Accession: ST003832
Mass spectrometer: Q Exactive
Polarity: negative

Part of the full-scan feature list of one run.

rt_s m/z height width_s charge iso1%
482 313.005 6.9e4 30 - -
482 441.016 5.2e4 7 - -
482 425.074 4.9e4 13 - -
482 396.046 4.7e4 13 - -
483 361.023 2.0e5 10 - -
483 372.027 1.9e5 11 - -
483 389.056 1.3e5 15 - -
483 318.052 6.9e4 15 - -
483 389.018 5.9e4 12 - -
483 343.013 5.2e4 7 - -
484 172.949 5.5e5 19 - -
484 207.015 3.7e5 16 - -
484 210.034 3.6e5 46 - -
484 371.048 3.1e5 15 - -
484 387.019 1.6e5 13 - -
484 191.029 1.4e5 13 - -
484 230.003 9.4e4 10 - -
484 420.072 9.3e4 24 - -
484 190.950 8.3e4 34 - -
484 360.039 7.1e4 33 - -
484 207.051 6.4e4 9 - -
484 366.040 6.2e4 12 - -
484 361.040 6.1e4 39 - -
484 400.075 5.9e4 30 - -
484 411.060 5.0e4 18 - -
484 254.698 5.0e4 10 - -
485 355.012 2.5e5 9 1 22
485 277.057 1.6e5 20 - -
485 327.017 6.9e4 10 - -
485 218.031 6.4e5 43 1 8
485 277.038 5.7e5 8 - -
485 166.055 5.2e5 37 - -
485 351.038 4.7e5 12 1 12
485 287.053 4.4e5 13 1 14
485 390.050 4.3e5 13 1 15
485 380.065 4.2e5 9 - -
485 261.026 3.9e5 16 - -
485 72.993 3.8e5 7 - -
485 287.022 3.7e5 10 1 11
485 369.008 3.5e5 12 1 21
